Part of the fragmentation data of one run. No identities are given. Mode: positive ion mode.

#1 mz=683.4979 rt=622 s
[117.091,67] [186.125,73] [247.829,52] [267.177,55] [380.247,62] [389.250,56] [409.269,76] [438.291,84]
[467.313,57] [496.330,54] [505.332,84] [663.451,100] [664.456,65] [679.462,81]

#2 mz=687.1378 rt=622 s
[99.080,2] [117.090,3] [233.173,2] [267.178,2] [305.870,2] [409.267,2] [447.293,2] [467.306,2]
[496.329,2] [621.414,2] [679.457,4] [685.155,4] [685.436,61] [687.138,100]

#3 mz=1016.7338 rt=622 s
[87.043,15] [99.079,15] [505.333,15] [563.371,15] [621.418,15] [679.461,26] [680.472,15] [737.501,29]
[795.542,27] [853.589,17] [854.583,13] [911.621,14] [1015.215,16] [1016.735,100]

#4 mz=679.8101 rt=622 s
[117.090,48] [247.832,29] [305.872,27] [337.105,55] [365.135,100] [409.263,28] [438.286,28] [467.311,29]
[495.266,66] [505.329,28] [607.395,38] [663.451,62] [664.457,37] [677.407,68]

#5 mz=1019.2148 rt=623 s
[117.091,1] [505.335,1] [621.414,2] [679.464,2] [737.501,2] [795.539,1] [911.631,1] [1015.199,1]
[1015.719,2] [1016.231,11] [1016.733,16] [1017.236,10] [1017.688,7] [1019.211,100]

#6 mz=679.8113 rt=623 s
[99.079,32] [117.091,44] [247.828,31] [267.177,33] [337.107,30] [365.135,100] [409.268,31] [447.293,33]
[467.316,29] [495.268,47] [551.330,29] [663.451,66] [664.453,32] [677.408,53]

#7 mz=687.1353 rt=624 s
[99.080,3] [117.090,4] [186.125,3] [244.167,2] [247.832,3] [267.178,3] [325.218,2] [447.294,3]
[505.333,2] [621.416,2] [679.467,3] [685.154,5] [685.437,39] [687.138,100]

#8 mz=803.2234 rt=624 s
[87.045,4] [99.079,4] [101.096,3] [117.089,5] [157.120,4] [175.129,4] [344.905,4] [795.543,4]
[799.623,4] [800.565,5] [800.877,4] [801.228,16] [801.567,18] [803.222,100]

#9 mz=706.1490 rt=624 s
[117.091,12] [175.132,9] [273.185,14] [325.220,10] [365.136,85] [366.143,24] [639.511,9] [686.800,44]
[687.138,35] [687.799,10] [703.562,16] [704.138,11] [704.492,13] [706.149,100]

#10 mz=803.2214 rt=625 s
[175.131,7] [409.267,5] [467.314,4] [496.337,4] [583.401,4] [612.422,5] [686.799,4] [795.552,5]
[799.917,6] [800.552,6] [800.886,4] [801.230,14] [801.567,21] [803.222,100]

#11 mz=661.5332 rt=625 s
[267.116,10] [311.307,11] [318.858,6] [319.187,18] [383.136,7] [439.201,13] [440.198,7] [495.260,13]
[551.329,17] [607.429,7] [658.509,7] [659.523,18] [659.877,5] [661.538,100]

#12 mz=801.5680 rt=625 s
[99.079,26] [325.219,48] [389.243,28] [409.264,27] [438.295,37] [447.298,34] [467.310,43] [496.334,28]
[554.367,25] [621.423,26] [679.469,33] [799.586,60] [800.037,38] [801.569,100]

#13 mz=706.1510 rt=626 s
[117.090,10] [247.823,8] [273.173,9] [365.135,73] [366.141,20] [445.278,10] [641.450,8] [686.795,11]
[687.140,19] [687.457,10] [703.819,8] [704.157,18] [704.501,13] [706.150,100]

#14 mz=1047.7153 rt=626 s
[81.030,5] [87.043,8] [200.122,7] [961.642,4] [1018.714,18] [1019.223,14] [1024.188,5] [1043.722,4]
[1044.230,11] [1044.740,25] [1045.243,15] [1045.741,6] [1045.884,4] [1047.719,100]

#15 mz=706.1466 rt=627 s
[87.043,9] [99.080,6] [117.089,12] [233.175,9] [247.829,6] [365.135,35] [366.137,7] [380.248,8]
[641.436,6] [687.135,23] [687.471,14] [703.823,11] [704.477,19] [706.145,100]

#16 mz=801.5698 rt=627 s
[99.080,46] [117.090,39] [186.118,29] [429.289,32] [447.290,29] [496.339,41] [641.948,38] [737.512,60]
[795.561,48] [797.619,30] [798.641,41] [799.556,33] [799.922,35] [801.567,100]

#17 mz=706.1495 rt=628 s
[81.031,7] [117.093,7] [233.173,6] [244.166,6] [273.187,9] [325.220,6] [365.136,48] [641.449,9]
[670.457,6] [687.129,7] [703.809,10] [704.160,7] [704.484,14] [706.148,100]

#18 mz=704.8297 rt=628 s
[81.031,28] [87.044,36] [117.086,29] [175.134,30] [365.136,100] [366.143,33] [447.302,24] [621.423,20]
[679.447,19] [686.802,26] [687.144,19] [701.535,23] [702.534,20] [704.833,44]

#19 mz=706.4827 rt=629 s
[87.042,8] [99.078,10] [117.090,7] [233.176,7] [305.871,5] [313.200,7] [365.137,24] [679.455,5]
[686.803,6] [703.823,7] [704.148,9] [704.487,13] [704.832,8] [706.484,100]

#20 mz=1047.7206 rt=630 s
[87.044,11] [99.080,4] [175.138,3] [203.128,3] [795.569,3] [853.583,3] [1023.699,3] [1024.195,8]
[1024.717,5] [1044.233,9] [1044.728,13] [1045.228,9] [1045.750,15] [1047.721,100]

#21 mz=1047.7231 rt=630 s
[87.042,4] [563.363,4] [679.450,4] [853.580,2] [1023.707,5] [1023.750,3] [1024.201,3] [1024.712,4]
[1027.721,3] [1044.224,11] [1044.731,15] [1045.234,18] [1045.754,10] [1047.721,100]

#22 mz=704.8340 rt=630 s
[87.043,33] [233.170,32] [244.169,36] [247.825,44] [258.164,31] [267.175,31] [305.872,47] [365.137,100]
[409.266,35] [438.283,40] [563.381,28] [679.472,41] [701.504,61] [704.833,68]

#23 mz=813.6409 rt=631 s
[117.091,4] [283.263,5] [284.239,3] [495.588,4] [557.401,4] [701.495,5] [742.531,4] [769.522,5]
[810.630,6] [810.689,6] [811.566,9] [811.618,10] [812.055,8] [813.642,100]

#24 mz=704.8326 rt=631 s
[87.043,40] [99.079,36] [101.096,23] [117.090,40] [175.135,32] [233.172,23] [244.168,29] [295.851,23]
[302.212,28] [365.136,100] [447.296,29] [505.329,23] [702.505,43] [704.837,94]

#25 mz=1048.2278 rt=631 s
[87.042,4] [679.455,2] [737.491,2] [738.507,2] [911.633,3] [1024.193,4] [1044.231,11] [1044.727,12]
[1045.247,10] [1045.735,12] [1046.252,8] [1046.548,3] [1046.706,62] [1048.229,100]

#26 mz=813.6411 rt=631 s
[283.260,6] [284.269,3] [354.238,2] [417.244,3] [603.427,3] [621.915,2] [701.514,6] [769.491,6]
[809.620,4] [809.684,3] [810.679,4] [811.610,7] [812.091,3] [813.642,100]

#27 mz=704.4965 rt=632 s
[81.030,25] [87.043,47] [99.078,20] [117.090,40] [215.143,24] [233.179,20] [244.165,20] [273.188,20]
[302.208,22] [305.870,32] [325.218,32] [365.131,71] [679.458,27] [704.494,100]

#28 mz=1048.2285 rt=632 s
[87.043,6] [117.089,4] [371.240,3] [563.375,5] [621.422,3] [853.583,4] [1024.192,4] [1044.219,10]
[1044.732,10] [1045.250,14] [1045.757,15] [1046.251,8] [1046.705,54] [1048.227,100]

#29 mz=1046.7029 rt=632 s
[87.043,11] [99.079,5] [203.130,5] [679.449,6] [795.543,7] [853.590,8] [1023.717,7] [1024.194,7]
[1024.701,5] [1042.778,8] [1043.285,5] [1044.220,29] [1044.740,25] [1046.707,100]

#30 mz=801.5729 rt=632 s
[87.043,24] [99.082,34] [117.089,53] [438.285,31] [496.327,38] [525.358,27] [554.371,26] [737.502,36]
[795.555,49] [797.643,32] [798.620,27] [799.579,50] [799.904,51] [801.569,100]

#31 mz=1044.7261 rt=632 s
[87.043,100] [99.077,14] [115.073,14] [175.134,17] [563.380,14] [621.413,15] [737.511,25] [795.534,14]
[1023.692,17] [1024.190,16] [1025.708,14] [1041.735,15] [1042.209,15] [1044.729,74]

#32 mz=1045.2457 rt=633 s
[87.043,17] [99.080,12] [175.133,7] [563.371,6] [621.417,13] [737.509,10] [795.549,9] [911.628,14]
[1024.215,11] [1042.257,13] [1042.769,8] [1042.820,7] [1043.274,15] [1045.239,100]

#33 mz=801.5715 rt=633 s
[117.091,31] [325.215,27] [364.249,27] [389.253,27] [409.273,31] [447.296,33] [467.307,29] [485.293,35]
[563.379,26] [795.550,31] [795.894,27] [797.641,38] [798.603,33] [801.581,100]

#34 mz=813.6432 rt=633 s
[117.090,8] [153.134,6] [283.270,4] [460.297,4] [559.511,4] [701.510,4] [762.524,4] [810.550,5]
[810.690,10] [811.659,6] [811.751,4] [812.011,6] [812.059,6] [813.641,100]

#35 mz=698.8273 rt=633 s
[87.041,50] [99.078,67] [157.121,50] [215.147,69] [248.164,59] [313.204,64] [389.250,67] [505.322,53]
[559.515,73] [563.377,49] [621.416,67] [696.137,100] [696.456,67] [696.794,79]

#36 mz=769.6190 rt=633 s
[101.069,5] [283.266,8] [365.134,17] [487.304,7] [525.879,4] [706.817,5] [725.484,4] [744.871,4]
[765.585,4] [766.608,6] [766.694,4] [767.506,5] [767.589,6] [769.614,100]

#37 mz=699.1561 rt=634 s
[87.044,46] [117.089,87] [200.122,58] [305.878,48] [380.249,47] [409.269,84] [438.288,73] [447.293,68]
[467.313,84] [496.328,69] [563.380,71] [583.387,52] [621.417,100] [679.468,57]

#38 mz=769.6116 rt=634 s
[101.069,6] [102.075,5] [151.116,3] [284.273,6] [291.158,3] [300.890,3] [345.904,2] [365.136,3]
[487.295,3] [766.569,4] [766.670,3] [767.567,4] [767.875,2] [769.617,100]

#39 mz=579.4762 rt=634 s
[199.092,10] [221.163,8] [264.270,11] [273.209,12] [295.208,26] [296.205,10] [325.207,7] [325.317,7]
[496.330,7] [511.314,7] [574.248,8] [576.415,10] [577.394,11] [579.474,100]

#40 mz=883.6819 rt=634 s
[123.041,4] [309.279,7] [850.007,4] [861.250,4] [879.706,7] [879.914,11] [880.076,6] [880.262,7]
[880.665,4] [880.749,4] [881.577,11] [881.690,13] [882.097,4] [883.684,100]

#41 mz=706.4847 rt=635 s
[99.079,3] [117.090,4] [157.124,2] [186.124,2] [215.148,3] [325.217,4] [365.138,4] [389.249,2]
[409.264,2] [438.290,3] [467.310,3] [704.492,5] [704.833,10] [706.485,100]

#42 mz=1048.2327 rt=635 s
[87.043,2] [737.500,2] [795.548,2] [853.587,3] [970.674,2] [1023.700,2] [1024.701,2] [1044.234,3]
[1044.737,3] [1045.249,11] [1045.752,8] [1046.264,6] [1046.702,23] [1048.231,100]

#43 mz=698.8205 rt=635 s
[81.032,87] [87.044,73] [117.089,100] [186.124,65] [215.143,56] [244.170,67] [273.188,81] [305.872,90]
[325.221,68] [380.251,68] [389.252,86] [467.310,87] [496.325,69] [525.353,70]

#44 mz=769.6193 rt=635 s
[263.202,2] [327.224,3] [353.223,2] [365.145,2] [425.216,3] [569.418,2] [643.519,3] [706.145,2]
[706.488,2] [765.602,2] [766.620,2] [767.491,4] [767.607,4] [769.617,100]

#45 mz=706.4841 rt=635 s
[99.079,2] [117.090,3] [175.133,3] [233.176,2] [247.832,4] [267.175,3] [365.135,3] [409.265,2]
[438.290,2] [496.330,2] [704.156,3] [704.498,8] [704.837,7] [706.485,100]

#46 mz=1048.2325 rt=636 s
[117.089,2] [505.331,2] [621.421,2] [737.505,3] [853.578,2] [911.645,2] [969.663,2] [1044.228,3]
[1044.728,3] [1045.245,10] [1045.754,11] [1046.257,10] [1046.704,13] [1048.227,100]

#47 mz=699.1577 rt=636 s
[81.031,46] [87.043,68] [99.078,72] [117.090,100] [175.132,58] [273.190,65] [389.254,45] [409.271,77]
[447.298,89] [467.307,50] [505.338,78] [621.414,65] [679.460,51] [696.656,47]

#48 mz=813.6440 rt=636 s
[87.043,3] [200.125,2] [283.263,5] [284.266,6] [292.219,2] [583.417,2] [735.678,2] [793.594,2]
[809.567,3] [809.678,3] [810.580,2] [810.700,3] [811.611,4] [813.642,100]

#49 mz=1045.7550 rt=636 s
[99.080,16] [117.090,22] [175.131,21] [233.173,17] [447.295,25] [505.334,18] [563.376,26] [621.422,19]
[679.450,23] [737.513,33] [853.576,23] [911.612,17] [1044.246,22] [1045.759,100]

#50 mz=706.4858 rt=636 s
[117.090,3] [175.131,2] [215.146,3] [267.179,3] [305.870,3] [365.134,4] [380.249,2] [389.251,3]
[447.292,2] [621.419,3] [679.461,2] [704.499,6] [704.832,9] [706.484,100]

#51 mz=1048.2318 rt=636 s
[87.045,1] [563.384,2] [679.456,2] [737.504,3] [795.541,2] [853.591,3] [911.652,1] [912.634,1]
[1044.728,3] [1045.245,9] [1045.760,11] [1046.255,8] [1046.706,12] [1048.232,100]

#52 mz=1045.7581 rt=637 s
[99.079,23] [115.077,36] [117.089,26] [331.211,20] [447.292,23] [621.410,30] [679.457,27] [680.467,20]
[737.495,45] [795.544,36] [853.577,31] [854.583,19] [1043.793,20] [1045.754,100]

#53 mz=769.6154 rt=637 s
[283.264,3] [284.270,2] [316.244,2] [425.203,3] [487.301,2] [509.317,3] [765.609,2] [765.660,3]
[766.536,2] [767.229,2] [767.516,2] [767.601,2] [767.766,2] [769.616,100]

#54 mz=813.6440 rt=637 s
[87.041,5] [153.141,2] [283.264,6] [333.239,2] [706.157,3] [809.672,3] [809.716,2] [810.569,4]
[810.685,3] [811.546,3] [811.596,3] [811.640,4] [812.062,3] [813.641,100]

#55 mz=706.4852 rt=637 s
[99.080,3] [117.090,3] [175.132,3] [186.125,2] [273.189,2] [305.874,3] [365.135,3] [467.309,2]
[505.338,2] [563.378,2] [679.460,3] [704.492,5] [704.831,6] [706.486,100]

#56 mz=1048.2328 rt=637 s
[87.044,1] [505.328,2] [621.422,3] [679.460,2] [737.513,1] [795.541,3] [853.590,2] [911.629,2]
[1044.718,1] [1045.254,7] [1045.758,10] [1046.258,7] [1046.730,6] [1048.233,100]

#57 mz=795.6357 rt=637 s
[99.080,7] [215.145,7] [331.211,6] [438.296,7] [447.299,7] [496.829,6] [525.358,7] [554.872,7]
[563.375,8] [583.394,10] [747.494,9] [792.043,7] [793.489,40] [795.633,100]

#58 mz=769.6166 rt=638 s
[186.118,2] [283.263,3] [485.295,2] [706.149,4] [706.484,3] [765.510,3] [765.603,4] [765.633,3]
[765.670,5] [766.637,4] [766.672,3] [767.542,2] [767.883,2] [769.622,100]

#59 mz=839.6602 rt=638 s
[309.272,5] [310.285,4] [555.368,3] [557.406,3] [664.626,3] [706.812,3] [835.592,4] [835.710,3]
[836.568,5] [836.734,3] [837.395,3] [837.578,3] [837.628,3] [839.659,100]

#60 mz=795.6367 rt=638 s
[99.080,9] [157.119,6] [186.127,5] [380.249,5] [447.294,6] [467.319,5] [467.824,5] [525.855,5]
[554.368,5] [737.512,7] [747.481,7] [793.495,22] [793.612,5] [795.631,100]

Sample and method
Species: Homo sapiens
MS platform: maXis
Sample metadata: material: feces
Dataset: Danone fermentation study
Keywords: fecal, fermentation, fermented foods
Accession: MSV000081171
